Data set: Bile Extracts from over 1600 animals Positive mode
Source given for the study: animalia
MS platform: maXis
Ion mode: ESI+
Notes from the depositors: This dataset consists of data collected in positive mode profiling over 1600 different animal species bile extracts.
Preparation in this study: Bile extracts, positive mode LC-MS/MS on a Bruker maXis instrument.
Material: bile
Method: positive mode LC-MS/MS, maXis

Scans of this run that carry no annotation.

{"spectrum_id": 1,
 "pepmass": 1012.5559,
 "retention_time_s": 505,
 "msms": [[808.583, 100], [809.595, 47], [749.515, 30], [750.525, 23], [625.515, 23], [810.607, 21], [626.523, 17], [146.978, 14], [751.516, 13], [749.451, 12], [603.534, 8], [809.448, 8], [782.558, 7], [806.578, 7]]}

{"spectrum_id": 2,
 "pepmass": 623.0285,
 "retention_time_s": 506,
 "msms": [[540.003, 100], [623.032, 82], [558.016, 35], [477.991, 34], [475.997, 23], [393.973, 19], [455.986, 18], [415.971, 17], [331.946, 13], [413.971, 12], [311.949, 11], [541.016, 10], [287.935, 10], [457.978, 10]]}

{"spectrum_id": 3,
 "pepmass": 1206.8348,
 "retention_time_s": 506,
 "msms": [[808.584, 100], [809.583, 60], [749.508, 29], [810.588, 26], [750.518, 21], [146.980, 18], [625.521, 12], [184.069, 11], [782.579, 8], [811.600, 7], [751.521, 7], [626.533, 7], [749.425, 7], [782.534, 5]]}

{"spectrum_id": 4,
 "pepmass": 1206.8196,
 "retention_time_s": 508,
 "msms": [[808.581, 100], [809.583, 54], [749.507, 26], [810.597, 24], [184.071, 21], [625.497, 14], [750.509, 14], [146.978, 13], [811.595, 9], [782.558, 7], [783.576, 6], [626.516, 5], [812.600, 5], [751.536, 4]]}

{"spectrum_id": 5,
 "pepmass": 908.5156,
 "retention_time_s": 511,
 "msms": [[305.977, 100], [146.980, 37], [808.583, 35], [782.563, 15], [749.515, 13], [303.988, 11], [306.972, 10], [184.066, 8], [421.224, 8], [809.572, 8], [625.514, 8], [750.511, 8], [626.517, 7], [723.507, 6]]}

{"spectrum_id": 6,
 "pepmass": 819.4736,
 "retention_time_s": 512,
 "msms": [[184.072, 100], [421.231, 56], [422.235, 16], [321.141, 11], [185.074, 10], [146.984, 6], [423.242, 5], [186.076, 4], [625.520, 3], [808.587, 3], [221.060, 3], [421.124, 3], [694.539, 3], [321.093, 2]]}

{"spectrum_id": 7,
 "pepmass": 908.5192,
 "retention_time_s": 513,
 "msms": [[305.982, 100], [808.589, 26], [146.983, 15], [303.985, 15], [809.588, 12], [625.496, 8], [782.575, 7], [749.511, 7], [184.064, 7], [306.978, 6], [307.984, 6], [776.523, 6], [626.524, 5], [837.652, 5]]}

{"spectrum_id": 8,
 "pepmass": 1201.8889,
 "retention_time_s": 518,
 "msms": [[808.579, 100], [809.578, 41], [184.075, 37], [749.499, 22], [810.593, 20], [625.488, 14], [146.983, 13], [626.522, 10], [782.570, 9], [811.592, 8], [750.531, 7], [750.481, 6], [810.492, 5], [809.454, 5]]}

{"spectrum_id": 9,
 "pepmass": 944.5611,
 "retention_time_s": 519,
 "msms": [[808.587, 100], [146.983, 74], [749.507, 54], [809.586, 48], [625.514, 47], [940.609, 38], [421.233, 31], [626.528, 25], [750.509, 23], [941.594, 17], [810.568, 17], [603.537, 16], [810.603, 15], [604.531, 13]]}

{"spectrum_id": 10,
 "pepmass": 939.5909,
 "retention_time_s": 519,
 "msms": [[939.602, 100], [808.593, 22], [146.981, 17], [809.593, 12], [749.509, 12], [810.591, 9], [625.512, 9], [626.528, 8], [184.076, 7], [603.530, 5], [394.884, 5], [625.460, 4], [421.210, 4], [809.532, 4]]}

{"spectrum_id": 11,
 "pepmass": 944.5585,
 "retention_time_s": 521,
 "msms": [[808.589, 100], [146.981, 79], [809.585, 46], [749.505, 43], [625.516, 34], [750.510, 31], [626.524, 20], [810.597, 16], [809.507, 14], [421.225, 13], [603.541, 12], [604.546, 10], [751.521, 10], [627.529, 9]]}

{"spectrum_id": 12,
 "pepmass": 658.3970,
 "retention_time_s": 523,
 "msms": [[658.397, 100], [656.386, 44], [246.181, 25], [452.222, 16], [450.207, 16], [208.074, 12], [452.190, 11], [247.191, 9], [380.269, 7], [206.067, 6], [544.258, 6], [655.384, 5], [452.350, 5], [226.947, 5]]}

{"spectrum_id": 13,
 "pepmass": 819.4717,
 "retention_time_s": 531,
 "msms": [[421.233, 100], [184.074, 99], [422.234, 22], [146.983, 20], [321.142, 20], [185.082, 11], [808.569, 4], [125.001, 4], [421.139, 3], [322.145, 3], [226.948, 3], [695.510, 3], [423.239, 3], [216.928, 3]]}

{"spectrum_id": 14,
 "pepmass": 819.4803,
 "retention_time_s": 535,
 "msms": [[421.233, 100], [184.072, 54], [146.983, 19], [321.141, 17], [422.235, 14], [185.076, 9], [216.920, 8], [226.951, 6], [423.234, 5], [694.509, 4], [221.055, 4], [226.934, 4], [808.579, 3], [203.038, 3]]}

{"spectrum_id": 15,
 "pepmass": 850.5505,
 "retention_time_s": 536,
 "msms": [[146.983, 100], [184.072, 44], [669.496, 36], [782.566, 32], [599.497, 20], [421.234, 20], [577.517, 19], [723.477, 17], [782.496, 17], [723.527, 16], [793.478, 15], [783.575, 14], [670.491, 14], [783.527, 13]]}

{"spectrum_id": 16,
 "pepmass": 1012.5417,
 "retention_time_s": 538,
 "msms": [[808.580, 100], [809.583, 63], [146.983, 38], [810.591, 30], [625.530, 28], [749.496, 22], [421.236, 19], [808.466, 13], [750.474, 11], [626.505, 10], [200.952, 10], [751.535, 8], [625.426, 8], [809.447, 8]]}

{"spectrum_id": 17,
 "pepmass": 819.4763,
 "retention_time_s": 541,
 "msms": [[421.230, 100], [184.075, 45], [422.238, 14], [226.952, 11], [146.977, 9], [321.130, 6], [185.065, 5], [216.915, 4], [423.227, 4], [200.959, 4], [218.920, 4], [270.964, 4], [421.129, 4], [641.514, 3]]}

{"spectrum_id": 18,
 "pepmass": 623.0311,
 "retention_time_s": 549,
 "msms": [[623.032, 100], [539.995, 74], [477.981, 42], [226.953, 37], [558.014, 32], [393.966, 23], [421.221, 22], [216.926, 21], [415.977, 18], [476.012, 16], [455.984, 15], [620.417, 14], [158.963, 14], [475.979, 13]]}

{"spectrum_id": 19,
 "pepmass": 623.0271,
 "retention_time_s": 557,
 "msms": [[623.021, 100], [540.004, 100], [558.008, 48], [477.993, 28], [476.002, 23], [541.020, 20], [216.928, 19], [477.959, 19], [331.952, 16], [226.936, 15], [393.974, 15], [421.223, 14], [289.942, 14], [540.979, 12]]}

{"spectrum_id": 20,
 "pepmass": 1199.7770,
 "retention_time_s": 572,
 "msms": [[1199.773, 100], [226.949, 15], [294.934, 12], [802.548, 11], [809.603, 10], [783.566, 9], [808.598, 8], [809.503, 7], [421.226, 6], [336.920, 6], [256.974, 5], [1183.952, 5], [796.775, 5], [334.954, 5]]}

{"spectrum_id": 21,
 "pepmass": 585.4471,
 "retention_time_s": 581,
 "msms": [[585.441, 100], [529.381, 16], [216.919, 8], [176.059, 6], [421.214, 6], [255.225, 6], [158.962, 5], [226.947, 5], [135.004, 5], [530.384, 4], [213.016, 4], [321.143, 4], [519.440, 4], [323.192, 3]]}

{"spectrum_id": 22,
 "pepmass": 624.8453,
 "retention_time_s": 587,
 "msms": [[622.029, 100], [226.955, 42], [216.925, 32], [623.031, 14], [421.231, 14], [621.927, 11], [539.999, 10], [218.924, 10], [158.965, 10], [420.889, 5], [284.915, 3], [477.990, 3], [200.955, 3], [352.903, 3]]}

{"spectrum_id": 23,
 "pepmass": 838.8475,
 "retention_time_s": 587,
 "msms": [[226.952, 100], [158.965, 22], [362.929, 21], [226.918, 19], [430.889, 15], [200.952, 12], [294.939, 11], [146.981, 10], [652.551, 10], [184.074, 9], [498.902, 9], [216.921, 9], [162.050, 7], [749.510, 7]]}

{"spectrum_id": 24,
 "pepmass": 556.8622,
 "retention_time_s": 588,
 "msms": [[226.954, 100], [216.923, 79], [158.965, 75], [421.230, 57], [226.926, 30], [321.135, 22], [146.979, 15], [218.913, 14], [422.246, 13], [216.893, 13], [421.152, 11], [371.216, 11], [421.188, 10], [204.996, 9]]}

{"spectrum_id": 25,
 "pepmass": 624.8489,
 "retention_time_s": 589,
 "msms": [[622.032, 100], [226.952, 33], [216.921, 24], [623.033, 16], [158.967, 16], [540.005, 10], [621.911, 9], [218.916, 7], [622.979, 7], [421.232, 6], [477.986, 5], [415.980, 5], [148.937, 5], [541.009, 5]]}

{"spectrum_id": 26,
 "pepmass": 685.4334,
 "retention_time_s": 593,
 "msms": [[685.434, 100]]}

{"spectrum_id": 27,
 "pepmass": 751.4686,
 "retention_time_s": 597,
 "msms": [[615.491, 100], [616.494, 28], [216.923, 19], [146.983, 19], [685.432, 17], [226.954, 17], [569.453, 15], [421.236, 13], [184.071, 11], [547.468, 10], [617.494, 9], [693.452, 8], [749.593, 7], [218.918, 7]]}

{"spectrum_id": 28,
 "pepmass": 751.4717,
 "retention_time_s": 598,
 "msms": [[615.495, 100], [146.981, 44], [216.923, 42], [616.499, 41], [226.952, 41], [569.457, 27], [218.922, 22], [421.230, 20], [184.074, 15], [693.456, 14], [615.410, 13], [208.887, 12], [617.506, 11], [685.436, 9]]}

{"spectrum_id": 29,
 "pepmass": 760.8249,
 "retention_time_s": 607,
 "msms": [[184.071, 100], [226.952, 93], [216.921, 38], [218.921, 18], [158.962, 14], [421.227, 12], [185.080, 12], [420.889, 8], [184.030, 8], [352.887, 7], [395.232, 7], [362.924, 7], [354.898, 5], [691.534, 5]]}

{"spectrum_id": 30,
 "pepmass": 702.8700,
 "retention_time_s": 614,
 "msms": [[226.952, 100], [158.962, 21], [362.921, 14], [294.944, 7], [430.915, 5], [227.960, 5], [216.924, 4], [476.265, 3], [294.917, 3], [336.223, 3], [184.080, 2], [140.965, 2], [421.230, 2], [362.867, 2]]}

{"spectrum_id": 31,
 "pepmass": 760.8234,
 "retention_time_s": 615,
 "msms": [[184.074, 100], [226.951, 65], [216.922, 35], [352.895, 13], [421.228, 13], [218.923, 11], [158.962, 7], [185.075, 7], [420.883, 5], [200.953, 4], [362.923, 4], [120.964, 4], [757.664, 4], [354.894, 4]]}

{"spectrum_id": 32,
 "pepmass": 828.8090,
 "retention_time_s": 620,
 "msms": [[226.954, 100], [216.924, 43], [146.983, 32], [420.884, 25], [352.901, 23], [645.491, 22], [769.482, 19], [200.956, 19], [646.497, 17], [421.238, 17], [218.921, 16], [184.074, 15], [362.925, 13], [158.964, 11]]}

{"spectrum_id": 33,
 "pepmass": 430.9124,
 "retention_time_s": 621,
 "msms": [[158.963, 100], [226.950, 85], [429.316, 12], [159.019, 8], [428.433, 6]]}

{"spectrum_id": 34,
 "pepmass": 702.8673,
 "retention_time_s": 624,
 "msms": [[226.952, 100], [158.964, 20], [362.927, 10], [294.937, 8], [227.948, 5], [200.956, 4], [430.912, 3], [216.923, 3], [184.073, 2], [107.944, 2], [202.980, 2], [218.926, 2], [421.224, 2], [162.006, 2]]}

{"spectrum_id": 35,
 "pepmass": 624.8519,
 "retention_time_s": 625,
 "msms": [[622.022, 100], [216.923, 73], [226.949, 71], [623.036, 28], [421.233, 28], [218.916, 13], [422.230, 13], [158.968, 12], [540.006, 12], [621.913, 9], [352.913, 7], [284.901, 6], [420.885, 6], [200.942, 6]]}

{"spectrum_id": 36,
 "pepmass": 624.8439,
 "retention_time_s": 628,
 "msms": [[622.029, 100], [226.950, 47], [421.231, 31], [216.922, 31], [623.019, 21], [158.959, 13], [540.002, 11], [218.916, 8], [352.893, 8], [621.924, 7], [226.915, 6], [135.007, 6], [422.228, 5], [216.882, 4]]}

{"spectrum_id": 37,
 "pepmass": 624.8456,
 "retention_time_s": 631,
 "msms": [[622.031, 100], [216.922, 43], [226.953, 42], [421.232, 18], [623.029, 15], [158.965, 14], [218.918, 12], [422.236, 8], [540.006, 7], [200.954, 6], [226.899, 5], [352.892, 5], [477.975, 4], [218.081, 4]]}

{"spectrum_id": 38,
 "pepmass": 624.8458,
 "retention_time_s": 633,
 "msms": [[622.025, 100], [226.948, 44], [216.922, 36], [623.034, 22], [421.224, 22], [158.963, 13], [218.921, 11], [422.233, 9], [352.890, 8], [621.899, 8], [270.976, 7], [540.009, 6], [321.150, 5], [227.960, 5]]}

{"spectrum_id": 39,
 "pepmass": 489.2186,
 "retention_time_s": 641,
 "msms": [[421.227, 100], [158.960, 37], [321.144, 37], [146.977, 28], [422.236, 24], [216.922, 17], [421.145, 12], [226.951, 12], [221.056, 10], [487.343, 10], [200.946, 7], [213.146, 6], [230.990, 6], [203.037, 5]]}

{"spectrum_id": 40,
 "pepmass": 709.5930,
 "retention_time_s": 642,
 "msms": [[709.595, 100], [226.952, 25], [642.577, 17], [226.915, 11], [421.239, 11], [158.971, 10], [200.965, 8], [643.577, 8], [362.924, 7], [247.164, 5], [241.069, 5], [643.539, 5], [515.018, 5], [435.253, 5]]}

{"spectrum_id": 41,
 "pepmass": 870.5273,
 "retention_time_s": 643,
 "msms": [[226.950, 100], [619.477, 40], [802.550, 35], [743.474, 25], [744.484, 21], [619.440, 21], [158.966, 20], [803.548, 19], [743.417, 18], [146.980, 16], [620.477, 16], [135.004, 15], [668.588, 14], [200.951, 13]]}

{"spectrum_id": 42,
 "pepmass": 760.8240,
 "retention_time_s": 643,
 "msms": [[184.073, 100], [226.949, 74], [421.233, 39], [216.922, 32], [352.893, 20], [362.922, 14], [430.912, 12], [420.892, 11], [185.074, 10], [422.882, 9], [218.922, 8], [294.936, 8], [690.555, 7], [353.044, 6]]}

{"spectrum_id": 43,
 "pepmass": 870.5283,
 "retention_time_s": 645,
 "msms": [[226.952, 100], [158.964, 50], [802.539, 38], [619.460, 38], [743.466, 35], [146.980, 28], [802.491, 21], [362.919, 16], [270.979, 16], [803.544, 14], [294.935, 13], [620.489, 12], [216.926, 12], [260.954, 12]]}

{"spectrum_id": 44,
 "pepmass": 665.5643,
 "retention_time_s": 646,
 "msms": [[665.571, 100], [311.294, 53], [226.951, 26], [312.298, 17], [158.968, 9], [158.950, 7], [227.963, 5], [397.024, 4], [422.244, 4], [312.980, 4], [421.226, 4], [256.907, 3], [227.068, 3], [309.280, 3]]}

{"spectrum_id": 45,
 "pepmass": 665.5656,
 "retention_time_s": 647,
 "msms": [[665.568, 100], [311.292, 77], [312.297, 20], [158.964, 17], [226.949, 15], [313.305, 8], [421.234, 6], [120.968, 6], [135.000, 6], [270.962, 6], [421.204, 6], [324.979, 4], [200.940, 4], [324.872, 4]]}

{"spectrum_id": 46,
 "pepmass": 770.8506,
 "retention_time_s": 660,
 "msms": [[226.952, 100], [362.927, 15], [158.961, 12], [294.944, 9], [430.907, 7], [227.955, 5], [184.068, 2], [498.898, 2], [226.875, 2]]}

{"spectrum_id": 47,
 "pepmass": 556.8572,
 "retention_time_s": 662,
 "msms": [[421.229, 100], [226.951, 51], [158.966, 26], [321.139, 25], [422.228, 18], [216.919, 15], [422.197, 12], [421.155, 11], [218.925, 10], [203.039, 8], [294.949, 7], [184.989, 7], [158.997, 6], [231.041, 5]]}

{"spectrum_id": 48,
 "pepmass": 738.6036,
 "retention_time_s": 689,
 "msms": [[670.612, 100], [671.615, 52], [226.952, 33], [158.958, 13], [421.228, 11], [672.623, 9], [735.627, 7], [674.622, 6], [270.974, 4], [430.904, 4], [200.949, 4], [670.445, 4], [735.521, 3]]}

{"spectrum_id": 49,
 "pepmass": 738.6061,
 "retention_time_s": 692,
 "msms": [[670.609, 100], [671.607, 43], [226.953, 20], [670.481, 11], [672.630, 7], [735.623, 6], [341.262, 5], [674.604, 4], [270.979, 4], [158.965, 4], [421.229, 4], [670.393, 4], [673.651, 3], [670.302, 3]]}

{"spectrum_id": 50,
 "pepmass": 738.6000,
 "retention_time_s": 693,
 "msms": [[670.613, 100], [671.611, 45], [226.946, 31], [158.958, 17], [672.612, 12], [735.624, 6], [270.977, 6], [362.930, 5], [162.053, 5], [243.944, 4], [397.046, 4], [734.613, 4], [421.239, 4], [567.245, 3]]}

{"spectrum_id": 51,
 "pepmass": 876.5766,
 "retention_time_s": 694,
 "msms": [[226.951, 100], [158.965, 76], [146.983, 48], [808.587, 41], [749.501, 27], [809.592, 23], [625.508, 21], [751.523, 16], [750.525, 16], [670.596, 15], [430.916, 13], [362.919, 13], [810.602, 13], [626.518, 12]]}

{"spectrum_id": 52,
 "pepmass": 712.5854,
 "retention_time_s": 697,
 "msms": [[644.604, 100], [645.603, 35], [226.955, 21], [644.514, 15], [421.230, 14], [644.484, 13], [200.955, 11], [510.277, 11], [646.604, 9], [135.006, 8], [644.421, 8], [158.975, 7], [422.251, 7], [494.268, 7]]}

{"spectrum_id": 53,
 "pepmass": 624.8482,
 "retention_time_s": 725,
 "msms": [[622.032, 100], [226.951, 41], [216.923, 29], [623.038, 23], [421.233, 16], [200.953, 11], [218.927, 10], [422.241, 9], [540.004, 9], [158.963, 8], [352.894, 7], [621.884, 5], [134.998, 5], [294.930, 4]]}

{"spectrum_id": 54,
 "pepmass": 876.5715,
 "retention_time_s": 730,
 "msms": [[146.982, 100], [808.587, 90], [749.509, 64], [625.521, 45], [809.588, 44], [808.487, 36], [603.536, 31], [750.505, 30], [226.947, 26], [809.515, 24], [810.513, 19], [200.952, 19], [184.073, 18], [336.922, 16]]}

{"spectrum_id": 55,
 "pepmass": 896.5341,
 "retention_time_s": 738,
 "msms": [[828.549, 100], [645.483, 77], [146.981, 64], [226.948, 55], [769.480, 55], [829.550, 48], [770.480, 34], [646.488, 33], [623.499, 17], [830.550, 17], [647.489, 13], [420.888, 12], [336.935, 12], [430.895, 9]]}

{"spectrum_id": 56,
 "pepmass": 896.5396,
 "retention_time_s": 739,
 "msms": [[645.482, 100], [828.544, 69], [829.554, 60], [146.979, 50], [769.483, 43], [226.946, 31], [646.485, 29], [158.964, 22], [770.488, 19], [647.502, 12], [200.945, 12], [623.498, 9], [771.494, 9], [830.559, 8]]}

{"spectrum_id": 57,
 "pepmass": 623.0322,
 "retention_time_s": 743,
 "msms": [[540.007, 100], [623.035, 91], [558.016, 45], [477.992, 34], [475.990, 28], [331.956, 22], [393.969, 22], [413.976, 19], [541.009, 14], [351.964, 14], [455.980, 14], [289.943, 11], [331.927, 10], [395.960, 9]]}

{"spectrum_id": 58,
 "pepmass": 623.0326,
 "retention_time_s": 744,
 "msms": [[540.007, 100], [623.032, 87], [477.991, 43], [558.015, 33], [475.992, 24], [393.970, 16], [541.003, 15], [415.972, 15], [455.982, 14], [289.939, 13], [413.977, 12], [331.949, 12], [539.921, 8], [351.961, 7]]}

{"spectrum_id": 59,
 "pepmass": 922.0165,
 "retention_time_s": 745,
 "msms": [[922.015, 100], [226.954, 7], [146.983, 6], [173.136, 4], [709.612, 4], [184.074, 4]]}

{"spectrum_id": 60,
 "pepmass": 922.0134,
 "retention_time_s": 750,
 "msms": [[922.017, 100], [301.143, 17], [643.999, 5], [709.649, 5], [645.053, 4], [761.871, 4], [510.780, 4], [622.004, 4], [815.198, 4], [677.968, 4], [302.067, 4], [792.733, 4], [136.058, 4], [723.153, 4]]}

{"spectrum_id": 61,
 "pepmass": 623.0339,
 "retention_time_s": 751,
 "msms": [[623.032, 100], [540.004, 91], [477.989, 36], [558.020, 32], [475.995, 23], [393.971, 22], [455.985, 18], [413.975, 14], [331.948, 13], [415.969, 11], [541.014, 10], [351.954, 9], [289.943, 7], [457.976, 7]]}

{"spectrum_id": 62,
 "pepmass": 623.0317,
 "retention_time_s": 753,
 "msms": [[623.030, 100], [540.006, 91], [477.988, 36], [558.010, 33], [475.990, 25], [455.985, 22], [393.970, 20], [413.976, 16], [331.953, 14], [415.971, 14], [541.011, 11], [351.956, 8], [289.945, 8], [373.964, 6]]}

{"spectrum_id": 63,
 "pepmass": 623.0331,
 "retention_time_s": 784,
 "msms": [[540.008, 100], [623.032, 100], [477.986, 36], [558.018, 36], [393.970, 24], [475.992, 23], [455.988, 21], [413.979, 15], [415.975, 14], [331.955, 12], [541.007, 11], [351.961, 8], [289.943, 7], [478.993, 7]]}

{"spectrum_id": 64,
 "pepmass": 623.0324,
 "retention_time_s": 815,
 "msms": [[540.006, 100], [623.033, 87], [477.991, 42], [558.016, 34], [475.993, 27], [393.970, 24], [455.988, 19], [413.977, 18], [415.973, 15], [331.954, 13], [541.008, 11], [351.959, 9], [289.944, 8], [457.986, 7]]}

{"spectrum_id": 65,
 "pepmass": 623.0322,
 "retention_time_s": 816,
 "msms": [[540.006, 100], [623.031, 100], [477.990, 45], [558.017, 39], [393.970, 26], [475.994, 25], [455.984, 21], [413.976, 17], [415.972, 16], [331.953, 15], [541.010, 14], [351.962, 10], [289.943, 10], [395.963, 7]]}
